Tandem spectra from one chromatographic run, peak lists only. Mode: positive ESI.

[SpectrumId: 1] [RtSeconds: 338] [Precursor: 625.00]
84.960|41
97.970|12
114.092|15
196.112|12
201.047|27
210.127|17
224.142|14
225.151|11
226.159|27
228.173|16
230.191|25
236.143|13
238.159|71
239.163|13
240.175|100
241.178|19
242.190|30
244.206|27
252.175|22
277.106|16
279.094|29
325.127|13
396.271|26
398.219|34
398.721|11
419.262|11
481.276|12
505.372|22
END

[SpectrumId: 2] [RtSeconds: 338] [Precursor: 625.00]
84.960|49
97.969|13
114.091|17
201.048|37
210.128|19
224.143|20
225.151|15
226.158|30
228.173|15
230.191|33
236.144|14
238.159|59
240.175|100
241.178|19
242.190|39
244.206|35
252.175|28
279.094|40
325.126|17
349.194|16
396.272|20
398.219|51
398.721|18
419.263|18
477.252|15
505.372|13
519.350|12
575.398|14
END

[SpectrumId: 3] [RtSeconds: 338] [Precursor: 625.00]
84.960|56
97.969|14
114.091|18
133.087|13
196.112|12
201.047|43
210.128|23
224.143|26
225.150|18
226.159|31
228.173|16
230.190|37
236.144|13
238.159|49
240.175|100
241.177|18
242.190|42
244.207|38
252.174|30
279.094|45
325.127|19
349.195|18
396.272|20
398.219|61
398.720|19
419.262|21
519.352|16
597.346|13
END

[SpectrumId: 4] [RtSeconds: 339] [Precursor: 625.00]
84.960|61
97.969|16
114.092|21
133.087|15
201.047|43
208.111|14
210.128|21
224.142|27
225.150|15
226.159|35
230.190|41
238.159|44
240.175|100
241.179|22
242.190|46
244.207|42
252.175|34
279.093|47
325.127|21
345.134|14
349.196|17
369.224|14
396.273|21
398.220|58
398.720|20
419.262|24
477.248|17
519.350|15
END

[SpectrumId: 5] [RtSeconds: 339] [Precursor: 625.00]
84.960|59
91.055|14
97.969|17
114.091|17
201.046|38
208.112|23
210.128|21
222.128|21
224.142|29
225.151|17
226.159|32
228.175|14
230.190|36
238.159|32
240.175|100
241.178|18
242.190|42
244.206|37
252.175|34
279.094|41
325.127|16
349.196|14
369.225|16
396.272|21
398.219|39
419.261|22
477.247|16
519.350|17
END

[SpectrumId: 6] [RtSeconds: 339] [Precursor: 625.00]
84.960|52
114.092|17
201.047|44
207.103|12
208.113|41
209.118|14
210.127|20
222.128|34
223.133|15
224.143|25
225.149|13
226.159|29
228.173|18
230.190|31
238.159|26
240.175|100
241.178|19
242.190|39
244.206|34
252.174|34
256.205|14
279.094|49
325.127|20
369.224|13
396.272|23
398.217|21
419.261|17
519.351|17
END

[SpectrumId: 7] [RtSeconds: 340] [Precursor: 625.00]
84.960|48
114.092|15
201.047|37
207.104|19
208.112|61
209.117|17
210.127|19
222.128|69
223.132|19
224.143|20
225.150|14
226.159|25
228.174|18
230.191|32
238.159|23
240.175|100
241.177|19
242.190|34
244.206|34
252.174|30
256.206|13
277.178|19
279.094|37
325.127|22
396.272|21
419.261|18
519.351|14
560.306|25
END

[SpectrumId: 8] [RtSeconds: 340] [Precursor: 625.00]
84.960|45
114.092|14
193.088|13
201.047|29
207.103|22
208.112|82
209.117|20
210.128|20
222.128|100
223.132|24
224.142|16
226.159|18
228.175|18
230.191|27
238.160|20
240.175|86
241.178|18
242.190|30
244.206|29
252.175|29
256.205|15
277.177|31
279.094|33
325.126|25
420.233|18
519.352|14
560.308|44
560.809|23
END

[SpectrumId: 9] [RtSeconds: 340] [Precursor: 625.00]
84.960|34
193.088|11
201.047|25
207.104|21
208.112|74
209.117|16
210.127|13
222.128|100
223.132|19
224.143|11
226.158|14
228.174|12
230.191|19
238.159|14
240.175|60
241.178|13
242.190|24
244.207|23
252.175|21
256.205|11
277.177|36
279.094|25
325.126|22
419.262|11
420.233|23
560.308|62
560.810|31
561.307|12
END

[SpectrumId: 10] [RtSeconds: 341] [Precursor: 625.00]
84.960|31
193.087|12
201.046|22
207.104|21
208.112|75
209.116|15
210.127|15
222.128|100
223.131|21
226.159|18
228.174|12
230.191|20
238.159|15
240.175|50
241.178|11
242.190|24
244.206|19
252.174|27
277.178|50
279.093|21
325.127|24
352.245|10
420.232|34
420.732|13
519.350|11
560.308|87
560.810|44
561.312|16
END

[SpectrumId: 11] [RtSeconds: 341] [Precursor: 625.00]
84.960|33
193.088|13
201.047|27
207.104|22
208.112|80
209.116|16
210.126|14
222.128|100
223.132|21
226.159|24
228.175|17
230.190|21
238.159|19
240.175|51
242.190|26
244.206|22
252.175|33
256.206|14
277.178|68
279.094|26
325.126|30
352.245|14
420.233|48
420.735|18
475.252|14
560.309|98
560.810|47
561.312|17
END

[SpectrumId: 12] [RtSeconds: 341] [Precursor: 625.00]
84.960|49
201.047|36
207.103|23
208.112|84
210.127|21
222.128|100
223.132|21
226.159|31
228.174|30
230.191|28
235.136|19
238.160|29
240.175|63
242.190|35
244.206|34
250.159|20
252.174|57
256.205|19
277.178|89
279.094|37
325.126|42
352.246|21
420.232|67
420.732|23
475.251|26
560.308|85
560.810|42
618.455|28
END

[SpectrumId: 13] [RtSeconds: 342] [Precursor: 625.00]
84.960|73
201.047|49
207.103|24
208.112|84
210.127|24
222.128|92
226.159|43
228.174|45
230.190|36
235.134|24
238.159|44
240.175|99
242.190|49
244.206|52
250.159|34
252.174|83
256.207|26
277.178|100
279.093|52
325.125|54
352.245|26
420.231|61
420.734|27
475.251|41
519.351|33
560.308|67
560.810|34
618.455|52
END

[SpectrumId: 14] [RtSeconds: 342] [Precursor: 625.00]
84.960|59
114.092|18
201.047|41
208.112|45
210.128|24
222.128|50
226.159|32
228.175|36
230.190|25
235.133|24
238.159|37
240.175|100
241.177|18
242.190|39
244.206|42
250.159|27
252.175|70
256.205|24
277.178|59
279.093|43
325.125|37
420.232|37
469.110|24
475.251|36
477.247|18
519.350|25
560.307|26
618.455|40
END

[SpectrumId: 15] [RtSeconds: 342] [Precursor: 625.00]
84.960|38
201.047|28
208.113|21
210.128|17
222.127|23
224.143|11
226.158|15
228.175|21
230.191|16
237.077|13
238.160|24
240.175|100
241.178|19
242.191|24
244.206|31
250.158|13
252.175|44
256.207|17
277.177|26
279.094|30
325.126|23
420.231|16
463.288|13
469.111|20
475.252|20
477.247|11
519.351|15
618.456|23
END

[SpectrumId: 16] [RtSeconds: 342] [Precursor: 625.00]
84.960|29
114.092|10
201.047|20
208.111|12
210.128|13
222.128|15
224.144|10
226.158|11
228.174|13
230.190|11
237.076|10
238.160|18
240.174|100
241.178|21
242.190|18
244.206|24
252.175|29
256.206|13
277.178|15
279.094|21
325.126|11
420.232|11
469.111|15
475.250|15
477.248|9
519.278|8
519.350|11
618.455|10
END

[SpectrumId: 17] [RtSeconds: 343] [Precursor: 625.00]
84.960|23
97.969|6
114.091|7
196.111|6
201.047|16
208.112|7
210.128|10
222.128|11
224.143|7
226.159|8
228.174|11
230.190|9
238.160|14
240.175|100
241.178|19
242.190|17
244.206|20
252.175|20
256.206|11
277.177|10
279.094|17
325.126|6
420.233|12
463.289|8
469.111|10
475.250|9
477.247|6
519.351|9
END

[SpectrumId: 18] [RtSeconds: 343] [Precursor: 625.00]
84.960|21
114.092|7
201.046|13
208.113|6
210.128|9
222.127|10
224.143|7
226.157|8
228.173|7
230.192|8
238.159|14
240.175|100
241.178|18
242.189|16
244.206|18
248.145|9
252.175|19
256.206|11
277.177|8
279.093|16
308.186|10
315.178|9
420.232|16
463.285|7
469.111|6
475.251|9
477.247|7
519.349|7
END

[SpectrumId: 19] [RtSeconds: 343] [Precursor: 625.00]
84.960|23
114.092|7
196.112|6
201.047|16
208.112|6
210.128|11
222.128|9
224.144|7
226.159|8
228.174|7
230.191|10
238.159|14
240.175|100
241.177|17
242.190|18
244.206|22
248.144|8
252.175|25
256.206|14
279.094|19
308.187|19
315.178|15
420.233|29
420.734|9
463.288|8
475.251|7
519.352|8
575.892|9
END

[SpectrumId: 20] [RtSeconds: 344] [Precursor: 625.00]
84.960|30
97.969|8
114.092|10
201.047|19
210.129|16
222.128|12
224.143|7
226.160|11
228.175|10
230.190|12
238.159|15
240.175|100
241.178|19
242.190|19
244.206|26
248.143|9
252.175|40
253.178|8
256.206|19
279.094|23
308.186|28
315.178|24
420.233|46
420.734|18
463.285|10
519.349|11
575.891|11
576.394|8
END

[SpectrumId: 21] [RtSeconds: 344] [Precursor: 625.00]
84.960|36
97.969|10
114.092|11
133.087|10
201.047|27
210.129|20
222.127|13
226.158|13
228.172|11
230.191|15
238.159|17
240.175|100
241.178|19
242.190|23
244.205|28
252.175|63
256.207|27
279.094|27
308.186|32
315.178|39
420.232|56
420.735|24
463.287|13
519.350|12
575.892|14
576.392|11
582.322|17
582.823|10
END

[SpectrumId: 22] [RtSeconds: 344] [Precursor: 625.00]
84.960|38
97.969|11
201.047|32
210.129|22
222.128|13
226.159|12
228.175|13
230.191|17
238.159|17
240.175|100
241.179|17
242.190|24
244.207|33
252.175|75
253.179|14
254.191|12
256.207|33
279.094|34
308.186|26
315.178|43
316.227|21
420.233|61
420.734|22
463.288|13
575.894|20
576.392|13
582.322|44
582.824|21
END

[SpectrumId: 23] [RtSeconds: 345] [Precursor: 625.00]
84.960|39
133.087|15
201.047|28
210.127|21
222.129|14
226.160|16
228.174|13
230.191|14
238.159|15
240.175|100
241.178|18
242.190|22
244.206|33
252.175|74
253.179|15
256.206|37
279.094|31
308.186|15
315.178|51
316.227|35
420.233|46
420.734|16
463.287|14
575.893|19
576.394|14
582.322|74
582.824|42
583.325|14
END

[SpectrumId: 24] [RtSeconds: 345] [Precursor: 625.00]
84.960|37
149.025|14
201.047|29
210.128|21
222.128|13
226.159|15
228.175|17
230.191|12
232.207|15
238.159|17
240.175|100
241.179|20
242.190|21
244.206|37
252.175|66
253.179|14
256.206|35
279.094|29
315.178|54
316.228|37
420.232|23
463.288|14
575.892|18
576.395|13
582.322|87
582.824|48
583.323|16
618.455|18
END

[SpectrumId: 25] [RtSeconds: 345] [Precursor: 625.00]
84.960|36
138.092|15
149.024|14
201.047|24
210.128|23
224.145|14
226.159|15
228.174|15
232.206|17
238.160|18
240.175|100
241.178|18
242.190|15
244.206|32
252.175|65
253.179|13
256.206|37
279.094|27
315.178|53
316.226|27
420.234|14
442.243|14
463.286|13
575.893|19
582.322|66
582.824|40
583.325|15
618.456|27
END

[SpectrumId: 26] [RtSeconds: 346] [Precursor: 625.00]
84.960|33
138.092|20
149.024|12
201.048|24
210.128|25
219.150|12
224.144|16
226.159|17
232.206|15
238.161|20
240.175|100
241.177|19
242.190|17
244.206|35
252.175|62
253.179|13
256.206|36
277.141|15
279.094|25
281.173|17
315.178|66
316.228|16
442.246|27
575.893|20
576.394|13
582.322|40
582.825|24
618.456|31
END

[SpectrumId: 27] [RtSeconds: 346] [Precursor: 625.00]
84.960|32
138.092|20
201.047|25
210.128|24
224.143|19
225.151|13
226.159|19
228.175|12
230.190|13
238.159|20
240.175|100
241.178|19
242.190|17
244.206|37
252.175|66
253.177|12
256.206|30
277.142|22
278.173|13
279.094|24
281.173|13
315.178|83
442.245|36
442.748|15
575.892|20
582.322|23
582.823|12
618.456|29
END

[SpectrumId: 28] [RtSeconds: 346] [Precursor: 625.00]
84.960|37
138.092|18
201.047|24
210.128|21
224.143|20
225.151|15
226.159|20
228.175|13
229.048|13
238.161|24
240.175|100
241.178|16
242.190|13
244.206|33
252.175|70
253.177|15
256.206|26
277.142|30
279.094|27
315.178|91
316.182|13
442.246|47
442.748|18
463.290|14
475.250|13
575.894|20
576.394|15
618.456|19
END

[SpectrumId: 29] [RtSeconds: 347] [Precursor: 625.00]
84.960|36
138.092|13
201.047|24
210.128|21
224.144|24
225.151|16
226.158|16
228.174|14
229.047|15
238.159|23
240.175|94
241.179|17
242.191|16
244.207|36
252.175|69
253.178|14
254.189|14
256.206|25
277.142|31
279.094|26
315.178|100
316.182|14
435.127|14
442.246|38
442.748|15
475.252|17
575.891|20
576.395|17
END

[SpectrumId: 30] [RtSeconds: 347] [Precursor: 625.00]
84.960|30
201.047|20
210.129|16
224.144|22
225.151|12
226.159|14
228.175|10
229.047|16
230.191|11
238.160|19
240.176|76
241.179|14
242.191|12
244.206|34
252.175|57
253.178|14
254.190|12
256.205|21
277.142|22
279.094|22
315.178|100
316.182|15
435.128|16
442.245|25
463.288|11
475.253|18
575.893|17
576.395|13
END

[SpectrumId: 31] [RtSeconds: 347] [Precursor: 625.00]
84.960|34
100.076|14
201.047|24
210.128|13
224.144|23
225.150|12
226.158|15
228.176|11
229.048|15
238.160|19
240.175|69
241.178|13
242.190|12
244.206|40
252.175|53
253.177|11
254.190|12
256.206|25
277.141|15
279.094|24
315.178|100
316.180|13
435.128|15
442.246|16
463.286|12
475.251|14
575.892|17
576.395|11
END

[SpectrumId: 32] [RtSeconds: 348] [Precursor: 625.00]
84.960|34
100.076|14
201.047|23
208.113|13
209.119|13
210.128|13
224.143|22
225.150|12
226.160|13
228.174|10
229.048|12
238.160|24
240.175|60
241.179|13
242.190|12
244.207|50
252.175|48
254.190|11
256.206|28
279.093|24
315.178|100
316.182|14
435.126|11
442.245|10
463.288|12
475.253|12
575.894|18
576.392|12
END

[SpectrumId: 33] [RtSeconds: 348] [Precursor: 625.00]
84.960|37
100.076|16
184.112|11
201.046|22
208.113|15
209.119|14
210.128|14
222.128|18
224.143|26
226.159|14
228.174|12
238.159|29
240.175|64
241.178|12
242.190|12
244.207|68
245.210|12
252.175|45
254.190|12
256.206|31
279.093|27
315.178|100
316.182|15
442.245|14
463.288|13
575.893|20
576.394|15
607.215|11
END

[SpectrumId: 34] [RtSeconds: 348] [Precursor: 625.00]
84.960|43
100.076|16
201.046|27
208.111|16
210.128|18
222.129|44
223.132|14
224.143|30
226.158|14
228.175|13
238.159|34
240.175|81
241.178|15
242.189|14
244.206|88
245.209|15
252.175|49
256.206|32
279.093|28
315.178|100
316.181|15
363.178|17
442.245|23
463.287|15
575.893|21
576.394|14
604.335|13
607.216|17
END

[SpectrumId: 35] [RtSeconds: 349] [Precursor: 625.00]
84.960|48
201.047|36
207.104|16
208.111|16
210.127|20
221.125|18
222.128|94
223.132|30
224.142|27
226.159|17
228.173|15
238.159|32
240.175|96
241.178|19
244.206|100
252.174|59
256.206|34
279.093|36
303.208|20
315.178|92
363.177|18
442.246|48
442.747|21
575.891|24
576.393|17
604.334|32
604.836|18
607.216|25
END

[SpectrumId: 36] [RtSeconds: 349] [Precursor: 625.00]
84.960|30
201.047|23
207.105|14
210.127|11
221.126|16
222.129|100
223.133|27
224.142|11
238.160|20
240.175|65
241.179|12
242.191|10
244.206|60
245.210|11
252.175|40
256.206|22
279.094|22
303.207|14
315.178|48
363.179|11
442.246|42
442.748|18
463.288|10
575.891|15
576.395|11
604.335|38
604.837|21
607.216|23
END

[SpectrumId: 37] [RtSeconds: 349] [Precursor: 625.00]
84.960|23
201.047|18
207.104|13
210.128|10
221.126|13
222.128|100
223.133|26
224.141|10
238.159|13
240.175|48
241.179|8
242.190|8
244.206|49
245.209|9
252.175|33
256.206|19
279.094|17
303.207|11
315.178|29
442.246|48
442.747|19
513.138|7
575.893|12
576.394|8
604.335|43
604.837|23
605.336|9
607.216|21
END

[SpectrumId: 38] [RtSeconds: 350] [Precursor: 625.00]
84.960|23
201.047|15
207.104|13
210.128|8
221.124|10
222.128|100
223.133|25
224.141|8
238.160|12
240.175|41
241.178|9
242.189|8
244.206|53
245.208|9
246.243|16
252.175|33
256.206|17
279.094|15
303.208|8
315.178|17
442.245|43
442.747|19
513.138|9
575.891|10
604.334|33
604.836|20
605.337|8
607.214|21
END

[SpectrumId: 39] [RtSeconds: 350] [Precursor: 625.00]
84.960|26
201.047|20
207.103|12
210.128|10
221.125|10
222.128|100
223.133|26
224.142|10
238.160|15
240.175|54
241.178|11
242.190|9
244.206|81
245.210|15
246.243|41
252.175|42
256.206|24
279.094|21
315.180|13
442.246|49
442.748|20
513.137|12
519.279|8
575.894|13
576.394|8
604.335|29
604.835|16
607.214|20
END

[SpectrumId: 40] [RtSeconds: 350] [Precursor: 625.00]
84.960|30
201.047|23
207.104|11
210.128|12
222.128|78
223.134|23
224.141|9
228.174|9
228.234|11
238.159|16
240.175|67
241.179|14
242.190|11
244.206|100
245.211|18
246.243|76
247.246|11
252.175|46
256.206|29
279.095|24
442.246|39
442.748|15
513.137|11
519.277|13
575.893|12
604.335|17
604.837|10
607.215|11
END

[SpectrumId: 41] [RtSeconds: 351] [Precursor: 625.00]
84.960|34
201.047|21
210.128|14
221.075|9
222.128|51
223.133|15
224.143|12
228.174|9
228.233|14
238.159|19
240.175|83
241.178|14
242.191|11
244.206|98
245.210|17
246.243|100
247.246|14
252.175|49
253.178|10
256.206|32
279.094|23
442.246|25
442.745|9
464.260|12
519.277|22
575.894|12
576.395|10
604.338|10
END

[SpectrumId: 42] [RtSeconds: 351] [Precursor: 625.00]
84.960|34
201.047|23
210.128|16
221.074|17
222.128|33
223.134|11
224.143|12
226.159|15
228.233|14
229.049|11
234.127|13
235.133|10
238.159|24
240.175|89
241.178|18
242.190|13
244.206|87
245.210|14
246.243|100
247.247|15
252.175|49
254.190|11
256.206|32
279.094|24
442.245|13
464.258|20
519.278|28
575.895|11
END

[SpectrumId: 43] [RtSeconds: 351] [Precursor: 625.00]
84.960|38
177.048|17
201.047|28
210.106|12
210.128|19
221.075|34
222.128|25
224.143|15
226.159|20
234.128|25
235.131|12
238.160|30
240.175|100
241.178|20
242.190|15
244.207|78
245.211|14
246.243|88
247.247|12
252.175|67
253.178|13
254.190|13
256.206|40
279.094|28
299.111|16
464.259|38
464.761|15
519.277|28
END

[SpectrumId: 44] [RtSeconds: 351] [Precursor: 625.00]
84.960|41
177.049|24
201.047|28
210.108|22
210.129|13
221.075|42
222.127|20
224.144|17
226.159|22
228.174|13
234.128|48
235.132|14
238.159|30
240.175|100
241.178|18
242.191|17
244.206|70
245.210|12
246.243|60
252.175|84
253.178|16
254.189|18
256.207|45
279.094|34
299.111|25
464.259|41
464.761|19
519.277|25
END

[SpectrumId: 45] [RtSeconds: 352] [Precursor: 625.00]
84.960|48
177.049|28
201.047|40
210.108|25
210.129|16
221.075|54
222.128|20
224.144|16
226.160|29
228.174|16
234.128|61
235.131|17
238.160|40
240.175|99
241.178|19
242.191|19
244.207|79
246.243|41
252.175|100
253.178|21
254.190|23
256.207|52
279.094|38
292.185|14
299.112|29
464.259|43
464.760|18
519.277|24
END

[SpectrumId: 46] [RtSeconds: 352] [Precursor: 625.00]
84.960|45
177.049|20
201.046|32
210.109|17
210.127|23
221.074|43
222.128|19
224.143|15
226.159|22
228.174|22
230.190|13
234.128|55
235.132|16
238.160|43
240.175|95
241.177|18
242.189|17
244.206|67
246.243|18
252.175|100
253.179|17
254.190|20
256.206|52
279.094|35
299.111|25
464.259|28
464.760|14
519.278|17
END

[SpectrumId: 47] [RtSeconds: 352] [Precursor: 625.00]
84.960|47
97.969|12
114.092|12
177.050|16
201.047|28
210.128|29
221.075|27
222.128|21
224.144|13
226.159|15
228.174|24
230.190|13
234.128|38
235.131|12
238.159|39
240.175|100
241.177|20
242.190|19
244.206|65
252.175|81
253.177|15
254.189|16
256.206|47
279.094|34
299.111|19
464.259|19
519.278|11
575.892|11
END

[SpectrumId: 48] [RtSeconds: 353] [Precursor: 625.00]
84.960|33
97.969|10
114.092|9
149.023|10
201.047|24
210.128|22
221.075|13
222.129|19
224.144|9
226.159|9
228.174|18
230.191|10
234.129|22
238.160|29
240.175|100
241.177|21
242.190|14
244.206|54
245.210|9
246.131|11
252.175|61
253.178|12
254.190|14
256.207|38
279.094|23
299.111|8
464.261|9
507.314|9
END

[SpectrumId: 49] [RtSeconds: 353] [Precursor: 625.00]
84.960|28
97.969|8
114.092|8
149.023|7
201.047|19
210.128|18
222.128|18
223.133|7
224.143|9
228.174|13
234.128|13
238.159|21
240.175|100
241.177|18
242.189|14
244.206|44
245.209|9
246.131|18
252.175|52
253.179|10
254.191|10
256.206|32
279.094|22
351.214|7
363.142|7
464.256|11
507.313|7
519.278|9
END

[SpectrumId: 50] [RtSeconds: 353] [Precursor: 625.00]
84.960|27
97.969|8
201.047|20
210.128|13
222.128|17
223.135|7
224.144|8
228.173|10
231.108|8
234.129|9
238.159|15
240.175|100
241.177|22
242.190|13
244.206|46
245.209|7
246.131|24
252.175|47
253.178|8
254.190|9
256.206|27
266.191|10
279.094|19
351.215|7
363.143|8
464.259|16
507.314|6
519.277|11
END

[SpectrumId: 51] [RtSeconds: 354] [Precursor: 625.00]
84.960|27
97.969|8
201.047|21
210.127|12
222.128|16
224.143|7
228.173|9
230.100|8
231.107|10
234.127|10
238.159|12
240.175|100
241.177|23
242.189|14
244.206|48
245.210|7
246.131|29
252.175|48
253.179|10
254.190|9
256.207|32
266.191|11
279.094|21
351.214|7
464.258|30
464.759|12
507.316|7
519.277|14
END

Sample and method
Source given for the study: cover crops
Study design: Root exudates of 19 cover crop species grown hydroponically were profiled by LC-MS/MS in DIA mode. The design compares exudate chemistry across crop species, with three replicates per species plus QC, prep and water blanks.
Sample: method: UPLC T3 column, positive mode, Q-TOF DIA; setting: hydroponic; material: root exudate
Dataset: CoverCrop RootExudates LCMS/MS DIA
Repository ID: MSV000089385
